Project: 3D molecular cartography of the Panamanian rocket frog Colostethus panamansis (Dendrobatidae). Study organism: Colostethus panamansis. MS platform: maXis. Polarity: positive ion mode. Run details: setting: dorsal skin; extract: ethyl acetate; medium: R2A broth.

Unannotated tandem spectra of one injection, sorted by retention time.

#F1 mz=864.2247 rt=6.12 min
masses = np.array([98.9922, 145.0703, 163.0815, 261.0727, 325.1573, 347.1441, 348.1472, 423.1443, 445.1353, 446.1323, 487.2357, 506.2079, 649.3002, 769.2911])
heights = np.array([43, 42, 44, 130, 165, 999, 80, 67, 655, 57, 46, 52, 48, 39])

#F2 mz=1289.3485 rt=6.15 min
masses = np.array([98.9998, 146.0651, 212.0921, 325.1537, 347.1416, 423.1559, 445.1380, 446.1312, 747.3067, 769.2853, 845.2747, 867.2742, 868.2816, 949.1750])
heights = np.array([61, 45, 47, 117, 406, 67, 999, 154, 63, 175, 79, 387, 128, 51])

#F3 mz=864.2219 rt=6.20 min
masses = np.array([99.0002, 145.0716, 163.0837, 225.0489, 261.0739, 325.1591, 344.1382, 347.1439, 348.1526, 423.1454, 445.1325, 461.1085, 487.2212, 785.2713])
heights = np.array([59, 41, 47, 41, 118, 99, 25, 999, 126, 29, 230, 37, 25, 27])

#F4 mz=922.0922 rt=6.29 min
masses = np.array([127.0596, 225.0476, 261.0783, 347.1401, 353.0369, 356.1490, 383.1552, 404.0831, 412.7438, 423.1337, 445.1503, 461.1059, 622.1125, 889.2841])
heights = np.array([771, 403, 582, 667, 407, 385, 430, 399, 394, 667, 999, 443, 394, 403])

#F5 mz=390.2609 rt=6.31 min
masses = np.array([127.1044, 138.1474, 181.1584, 183.1760, 207.1369, 209.1562, 211.1727, 238.1905, 304.2133, 306.2306, 307.2333, 336.2433, 354.2565, 388.2825])
heights = np.array([150, 142, 999, 152, 146, 898, 569, 508, 231, 743, 132, 211, 225, 165])

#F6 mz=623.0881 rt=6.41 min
masses = np.array([289.9831, 290.9691, 332.0004, 352.0104, 394.0256, 414.0355, 416.0314, 456.0512, 458.0457, 476.0600, 478.0565, 540.0820, 541.0875, 558.0953])
heights = np.array([84, 52, 137, 85, 233, 158, 140, 195, 55, 238, 376, 999, 118, 326])

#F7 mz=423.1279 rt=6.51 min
masses = np.array([98.9979, 145.0705, 163.0831, 230.1662, 241.1374, 261.0735, 327.0578, 337.1875, 338.1994, 339.2033, 367.1970, 369.2138, 387.2289, 405.2423])
heights = np.array([646, 735, 165, 243, 172, 201, 166, 692, 281, 999, 259, 344, 386, 265])

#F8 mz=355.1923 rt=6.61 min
masses = np.array([136.0952, 155.1031, 161.1441, 190.9932, 193.1249, 195.1411, 197.1465, 199.1774, 201.1141, 202.1297, 270.1945, 309.0662, 337.2022, 345.0631])
heights = np.array([209, 999, 77, 137, 97, 78, 78, 80, 971, 85, 90, 78, 111, 78])

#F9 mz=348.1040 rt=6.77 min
masses = np.array([118.1024, 136.0797, 137.0818, 149.1528, 155.1451, 181.1354, 182.1570, 195.0292, 195.1157, 208.1166, 253.1177, 275.1694, 284.1650, 333.2184])
heights = np.array([78, 999, 160, 70, 80, 71, 89, 77, 92, 66, 129, 86, 82, 71])

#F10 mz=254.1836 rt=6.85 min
masses = np.array([97.0935, 98.0760, 105.0855, 122.1088, 125.0887, 150.1126, 166.1567, 167.1423, 168.1425, 193.1241, 194.1567, 195.1404, 196.1425])
heights = np.array([28, 35, 20, 20, 113, 22, 24, 234, 30, 26, 85, 999, 169])

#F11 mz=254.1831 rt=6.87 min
masses = np.array([97.0859, 122.1135, 125.0895, 167.1395, 168.1458, 194.1620, 195.1410, 196.1453])
heights = np.array([21, 42, 123, 203, 25, 53, 999, 93])

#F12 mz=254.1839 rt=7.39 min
masses = np.array([97.0785, 98.0721, 125.0885, 126.0844, 155.1364, 167.1447, 168.1515, 169.1662, 184.9802, 195.1390, 196.1526, 197.1545, 225.0936, 227.1315])
heights = np.array([60, 101, 78, 48, 51, 65, 114, 54, 54, 999, 62, 95, 60, 50])

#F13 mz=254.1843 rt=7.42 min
masses = np.array([98.0732, 127.1037, 148.0965, 152.0291, 167.1415, 168.1383, 169.1575, 175.0092, 194.1586, 195.1387, 196.1365, 197.1561, 211.1765, 212.1653])
heights = np.array([161, 94, 75, 70, 131, 91, 87, 87, 107, 999, 117, 202, 74, 69])

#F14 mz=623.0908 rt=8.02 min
masses = np.array([287.9877, 289.9837, 332.0014, 352.0108, 394.0274, 414.0367, 416.0318, 456.0523, 458.0471, 476.0613, 478.0567, 540.0823, 541.0859, 558.0943])
heights = np.array([57, 77, 137, 88, 273, 181, 169, 205, 64, 256, 402, 999, 129, 367])

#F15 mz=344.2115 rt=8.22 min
masses = np.array([110.0844, 127.1039, 128.1093, 155.1037, 156.1065, 183.1369, 183.1726, 199.1358, 211.1715, 229.1482, 231.1287, 240.2057, 286.2103, 308.1542])
heights = np.array([108, 999, 110, 703, 98, 85, 203, 274, 109, 158, 166, 131, 109, 81])

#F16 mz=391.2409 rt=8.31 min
masses = np.array([150.1118, 164.1295, 195.1023, 197.1568, 198.1396, 212.1577, 216.1519, 230.1702, 231.1283, 231.1725, 243.1670, 307.2076, 309.2245, 355.2332])
heights = np.array([89, 138, 92, 121, 90, 200, 200, 999, 139, 116, 96, 428, 164, 303])

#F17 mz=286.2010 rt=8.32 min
masses = np.array([110.0811, 116.0864, 120.0958, 127.1027, 136.0968, 152.0770, 155.1019, 183.1732, 184.1835, 189.1491, 203.1085, 211.1713, 229.1851, 230.1895])
heights = np.array([132, 97, 122, 442, 97, 97, 169, 999, 154, 144, 92, 102, 327, 178])

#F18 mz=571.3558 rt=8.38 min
masses = np.array([129.1202, 155.1026, 171.0987, 197.1566, 201.1490, 213.1190, 215.1680, 216.1693, 225.1539, 230.1438, 231.1490, 243.1676, 329.2255, 571.3604])
heights = np.array([82, 160, 98, 131, 83, 158, 392, 89, 83, 999, 112, 161, 105, 85])

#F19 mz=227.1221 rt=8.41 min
masses = np.array([116.0874, 125.0885, 134.9837, 137.1292, 153.0895, 153.1250, 163.1062, 164.0963, 181.1222, 182.1273, 183.1356, 198.1450, 209.1212, 210.1253])
heights = np.array([121, 231, 25, 38, 40, 161, 39, 33, 999, 91, 54, 25, 121, 36])

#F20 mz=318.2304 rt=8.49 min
masses = np.array([114.1061, 127.1034, 132.0994, 142.1056, 158.1126, 159.0945, 159.1334, 160.1370, 173.1523, 187.1320, 201.1563, 231.2054, 263.1740, 275.1793])
heights = np.array([189, 79, 44, 37, 37, 42, 999, 83, 105, 45, 60, 52, 73, 67])

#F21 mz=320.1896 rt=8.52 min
masses = np.array([110.0868, 120.0971, 127.1053, 128.1071, 155.1024, 159.1374, 201.1513, 209.1279, 214.1384, 263.1760, 275.1750, 285.1224, 303.1307, 303.1869])
heights = np.array([178, 499, 999, 193, 151, 337, 176, 136, 128, 259, 154, 176, 143, 124])

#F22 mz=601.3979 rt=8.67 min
masses = np.array([194.1441, 212.1570, 229.1861, 230.1709, 248.1824, 261.1963, 289.1953, 291.2110, 309.2242, 326.2524, 327.2499, 517.3738, 547.3881, 565.4009])
heights = np.array([265, 374, 562, 852, 290, 371, 184, 341, 712, 999, 233, 517, 416, 412])

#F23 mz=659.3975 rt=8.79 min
masses = np.array([120.0962, 141.1203, 155.1040, 169.1193, 199.1367, 215.1655, 217.1643, 227.1340, 229.1490, 245.1546, 316.2097, 326.2147, 344.2287, 345.2371])
heights = np.array([174, 118, 171, 436, 282, 95, 108, 441, 242, 129, 111, 97, 999, 96])

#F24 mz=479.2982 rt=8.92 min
masses = np.array([115.1018, 181.1221, 183.1723, 198.1504, 209.1202, 217.1482, 226.1498, 296.2007, 314.2144, 315.2151, 323.2168, 406.2636, 434.2651, 436.3146])
heights = np.array([270, 712, 145, 199, 709, 804, 995, 275, 999, 185, 252, 208, 305, 327])

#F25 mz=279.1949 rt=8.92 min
masses = np.array([103.0683, 107.0612, 120.0963, 121.0993, 130.0988, 136.0944, 168.1029, 185.0953, 185.1297, 189.1466, 216.1441, 231.1428, 232.1490, 277.1597])
heights = np.array([223, 31, 999, 67, 34, 33, 47, 44, 112, 32, 30, 162, 60, 75])

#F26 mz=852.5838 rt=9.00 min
masses = np.array([136.0816, 183.1694, 229.1822, 244.1664, 258.1448, 279.1275, 337.0780, 348.1186, 360.2370, 372.2386, 381.2672, 576.3441, 589.8528, 850.6042])
heights = np.array([702, 215, 374, 268, 195, 199, 205, 999, 258, 226, 221, 215, 210, 992])

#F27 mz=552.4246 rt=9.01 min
masses = np.array([120.0956, 183.1728, 184.1771, 211.1747, 212.1773, 213.1176, 229.1867, 230.1437, 230.1860, 261.1597, 306.2545, 324.2782, 326.2473, 342.2838])
heights = np.array([93, 382, 121, 589, 126, 103, 999, 202, 95, 77, 120, 124, 115, 77])

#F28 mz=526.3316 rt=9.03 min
masses = np.array([140.0891, 169.1563, 170.1621, 195.1023, 197.1551, 217.1836, 244.1688, 264.1753, 292.1719, 310.1809, 314.2516, 337.2321, 381.2683, 409.2618])
heights = np.array([88, 999, 77, 81, 466, 81, 77, 89, 263, 291, 272, 75, 187, 82])

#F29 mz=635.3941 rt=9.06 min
masses = np.array([120.0961, 136.0921, 183.1727, 201.1518, 209.1187, 217.1479, 294.2238, 296.1992, 314.2147, 315.2166, 391.2896, 419.2854, 427.3128, 617.4147])
heights = np.array([39, 51, 56, 47, 63, 480, 42, 79, 999, 160, 38, 51, 50, 67])

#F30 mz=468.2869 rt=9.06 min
masses = np.array([127.1046, 147.0955, 178.0941, 183.1711, 190.0989, 208.1091, 211.1723, 227.1295, 236.1069, 244.1619, 254.1235, 255.1289, 274.1559, 465.3258])
heights = np.array([145, 214, 372, 130, 308, 407, 999, 95, 170, 439, 516, 121, 159, 142])

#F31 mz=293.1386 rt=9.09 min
masses = np.array([123.0596, 135.0822, 136.0941, 137.0992, 146.1148, 147.0620, 165.0749, 170.1207, 182.1022, 202.1140, 204.1524, 228.1462, 247.1402, 266.1517])
heights = np.array([193, 81, 999, 136, 111, 135, 454, 78, 205, 93, 64, 88, 61, 64])

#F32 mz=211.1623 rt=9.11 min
masses = np.array([113.0875, 114.1047, 136.0935, 137.0914, 138.0728, 138.1453, 139.1505, 140.0706, 154.0931, 155.1749, 156.1831, 167.0807, 183.1759, 194.1469])
heights = np.array([100, 126, 263, 154, 112, 375, 153, 174, 999, 232, 113, 110, 493, 97])

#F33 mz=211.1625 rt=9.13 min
masses = np.array([110.0758, 114.1072, 127.1031, 136.0927, 138.1465, 139.1483, 153.0858, 154.0948, 155.1759, 166.1459, 167.1492, 183.1736, 184.1758, 194.1445])
heights = np.array([69, 999, 181, 96, 746, 126, 94, 683, 156, 291, 106, 552, 116, 259])

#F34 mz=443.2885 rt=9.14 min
masses = np.array([120.0920, 127.1020, 130.0622, 183.1369, 184.1378, 211.1744, 212.1780, 215.1736, 217.1488, 231.1448, 232.1486, 233.1589, 233.1862, 243.1702])
heights = np.array([93, 107, 95, 999, 139, 939, 267, 114, 105, 114, 94, 197, 111, 108])

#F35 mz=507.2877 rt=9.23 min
masses = np.array([120.0966, 136.0914, 152.0547, 197.1622, 217.1079, 243.1638, 257.1425, 265.1529, 266.1581, 267.1479, 267.1707, 268.1488, 283.1659, 296.1372])
heights = np.array([52, 39, 43, 65, 43, 46, 37, 999, 112, 111, 86, 36, 46, 43])

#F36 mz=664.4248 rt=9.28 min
masses = np.array([147.0961, 169.1585, 212.1318, 225.1504, 227.1361, 229.1849, 240.1738, 244.1620, 245.1635, 322.2220, 325.1830, 326.2487, 327.2527, 393.3046])
heights = np.array([160, 213, 64, 49, 56, 172, 34, 999, 154, 124, 44, 94, 47, 37])

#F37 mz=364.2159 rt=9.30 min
masses = np.array([120.0930, 121.0951, 130.0790, 132.0981, 144.1019, 146.0784, 152.0767, 166.1158, 194.1442, 228.1211, 247.1371, 251.1360, 261.1039, 265.1492])
heights = np.array([346, 162, 198, 207, 288, 168, 999, 168, 162, 150, 333, 825, 154, 789])

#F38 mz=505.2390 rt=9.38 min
masses = np.array([136.0909, 148.0834, 159.1103, 182.1032, 198.1580, 229.1889, 231.1296, 232.1275, 244.1588, 245.1600, 247.1378, 259.1324, 324.2310, 444.4082])
heights = np.array([142, 47, 57, 56, 46, 62, 999, 67, 41, 47, 198, 46, 42, 58])

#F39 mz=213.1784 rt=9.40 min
masses = np.array([111.0988, 113.0529, 114.1071, 123.1032, 133.1166, 140.1618, 141.0915, 141.1661, 154.1002, 165.0414, 168.1640, 169.1657, 170.1053, 211.1682])
heights = np.array([67, 69, 616, 75, 128, 999, 101, 191, 113, 107, 111, 203, 66, 70])

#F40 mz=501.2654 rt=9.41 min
masses = np.array([102.0680, 130.0679, 136.0926, 148.0797, 197.1548, 198.1581, 213.1197, 225.1572, 241.1152, 242.1239, 259.1299, 260.1350, 277.1382, 279.1684])
heights = np.array([337, 222, 116, 388, 999, 129, 203, 95, 360, 118, 632, 112, 89, 90])

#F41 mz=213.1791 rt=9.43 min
masses = np.array([100.0883, 113.0530, 114.1049, 125.1214, 126.1050, 139.1040, 140.1622, 141.1673, 154.0990, 165.0421, 166.0385, 168.1597, 185.1879, 211.0960])
heights = np.array([113, 82, 263, 66, 125, 103, 999, 165, 69, 77, 64, 225, 242, 70])

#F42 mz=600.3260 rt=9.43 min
masses = np.array([102.0689, 150.0784, 181.1219, 197.1555, 209.1196, 215.1678, 229.1846, 263.1792, 310.1827, 338.1810, 339.1829, 423.2811, 424.2870, 451.2818])
heights = np.array([316, 146, 451, 867, 705, 433, 451, 184, 201, 999, 123, 437, 206, 165])

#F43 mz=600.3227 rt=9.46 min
masses = np.array([150.0787, 181.1228, 197.1546, 209.1213, 215.1680, 229.1846, 263.1781, 279.1694, 310.1854, 338.1789, 339.1872, 423.2805, 424.2909, 451.2812])
heights = np.array([260, 716, 922, 649, 356, 676, 287, 228, 175, 999, 192, 350, 235, 168])

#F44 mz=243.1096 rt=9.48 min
masses = np.array([103.0707, 114.1047, 123.1342, 145.0958, 157.0862, 170.0952, 172.1107, 173.1070, 190.1232, 198.0920, 199.0976, 200.1076, 216.1046, 217.1078])
heights = np.array([102, 98, 111, 105, 199, 198, 974, 118, 182, 999, 275, 352, 875, 167])

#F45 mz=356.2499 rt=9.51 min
masses = np.array([113.1154, 124.0973, 129.0818, 130.0875, 132.1204, 133.1200, 141.0808, 162.0459, 169.1188, 169.1548, 197.1555, 198.1585, 211.1334, 225.1553])
heights = np.array([37, 33, 284, 40, 204, 44, 56, 40, 76, 60, 999, 94, 41, 37])

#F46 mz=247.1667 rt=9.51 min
masses = np.array([97.0781, 113.0476, 117.0810, 120.0965, 121.0985, 129.0827, 154.0882, 158.1184, 159.1314, 162.0431, 174.1521, 175.1482, 202.1512, 219.1772])
heights = np.array([53, 108, 68, 983, 64, 40, 51, 43, 48, 42, 999, 75, 59, 82])

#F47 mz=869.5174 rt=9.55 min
masses = np.array([199.1385, 217.1623, 227.1315, 245.1571, 254.1855, 344.2297, 345.2287, 374.2216, 379.2481, 471.2943, 498.3299, 526.3358, 588.3864, 589.3839])
heights = np.array([88, 342, 306, 106, 88, 999, 231, 82, 160, 121, 148, 285, 339, 133])

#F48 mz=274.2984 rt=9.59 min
masses = np.array([102.1077, 106.0235, 106.1011, 114.1067, 146.0536, 180.0553, 185.1174, 193.1183, 212.2630, 230.2860, 231.2847, 255.1620, 256.2978, 257.0727])
heights = np.array([237, 117, 207, 120, 106, 126, 106, 120, 115, 181, 121, 118, 999, 99])

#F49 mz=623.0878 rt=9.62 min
masses = np.array([289.9826, 331.9983, 352.0102, 354.0038, 394.0261, 414.0312, 416.0284, 456.0503, 458.0450, 476.0565, 478.0526, 540.0800, 541.0871, 558.0935])
heights = np.array([84, 127, 106, 70, 231, 147, 125, 206, 74, 260, 370, 999, 109, 319])

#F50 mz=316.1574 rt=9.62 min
masses = np.array([130.0835, 132.1017, 142.0833, 144.1028, 146.0779, 149.0793, 159.1140, 170.0904, 171.0839, 188.0960, 189.0952, 205.1202, 225.1344, 270.1574])
heights = np.array([355, 213, 124, 243, 261, 102, 329, 116, 117, 999, 227, 122, 196, 182])

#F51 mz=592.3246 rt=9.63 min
masses = np.array([138.0696, 158.1125, 179.0750, 188.0946, 229.1807, 261.1170, 269.1814, 270.1564, 348.2050, 384.2088, 396.2050, 445.2668, 446.2702, 503.3141])
heights = np.array([224, 211, 262, 269, 250, 229, 211, 205, 295, 265, 227, 999, 348, 209])

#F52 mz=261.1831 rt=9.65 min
masses = np.array([103.0677, 105.0843, 113.0480, 114.0566, 114.1064, 120.0968, 121.1008, 130.0822, 132.0978, 144.1028, 188.1691, 189.1706, 216.1661, 233.1931])
heights = np.array([121, 67, 73, 43, 89, 999, 124, 45, 83, 37, 397, 60, 81, 90])

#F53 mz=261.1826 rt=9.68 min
masses = np.array([103.0702, 105.0805, 113.0492, 120.0968, 132.0992, 148.0969, 160.0971, 170.1279, 188.1693, 189.1654, 214.1186, 216.1644, 217.1724, 221.1138])
heights = np.array([121, 63, 137, 999, 140, 92, 82, 85, 332, 70, 88, 177, 97, 65])

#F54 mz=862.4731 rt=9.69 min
masses = np.array([169.1561, 197.1565, 263.1749, 264.1782, 298.2172, 326.2180, 327.2213, 372.2051, 373.2070, 443.2902, 471.2901, 588.3832, 589.3888, 600.3496])
heights = np.array([226, 183, 999, 100, 76, 561, 107, 284, 71, 177, 269, 91, 72, 251])

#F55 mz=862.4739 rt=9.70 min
masses = np.array([166.1073, 169.1563, 197.1539, 209.1191, 263.1753, 264.1783, 326.2163, 327.2169, 372.2074, 373.2079, 443.2883, 471.2946, 588.3824, 600.3470])
heights = np.array([101, 321, 181, 89, 999, 106, 495, 94, 400, 91, 160, 292, 142, 220])

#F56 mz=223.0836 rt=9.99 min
masses = np.array([98.1087, 103.0674, 118.0788, 120.0956, 120.1531, 136.0640, 148.0996, 169.1342, 178.1049, 189.0497, 191.0300, 194.1644, 207.0640, 209.0428])
heights = np.array([185, 428, 165, 999, 140, 142, 155, 152, 132, 213, 543, 135, 286, 382])

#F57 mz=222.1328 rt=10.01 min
masses = np.array([97.0688, 103.0679, 120.0948, 143.0702, 146.0425, 154.1468, 177.1592, 181.1267, 191.0273, 196.1497, 207.0627, 207.1733, 209.0411, 210.0249])
heights = np.array([341, 429, 526, 262, 234, 204, 257, 408, 540, 271, 999, 206, 408, 227])

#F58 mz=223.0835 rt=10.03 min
masses = np.array([119.0967, 120.0961, 136.1373, 139.0643, 151.1015, 163.1107, 191.0302, 193.0248, 196.0691, 196.9934, 206.1242, 207.0608, 209.0420])
heights = np.array([262, 599, 365, 298, 358, 251, 758, 432, 312, 262, 269, 638, 999])

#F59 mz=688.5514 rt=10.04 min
masses = np.array([136.0800, 280.3010, 298.1607, 311.2943, 314.2186, 330.1058, 353.2243, 362.1918, 401.2636, 456.2726, 547.5428, 548.5514, 549.5494, 550.5568])
heights = np.array([124, 122, 107, 94, 96, 141, 86, 92, 91, 110, 999, 593, 124, 98])

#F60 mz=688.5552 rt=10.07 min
masses = np.array([121.1208, 136.0816, 138.1538, 178.0927, 237.2498, 254.1384, 311.2895, 324.1515, 330.1027, 391.2699, 547.5475, 548.5557, 549.5727, 671.3431])
heights = np.array([121, 152, 96, 80, 220, 85, 87, 82, 87, 116, 999, 399, 181, 87])
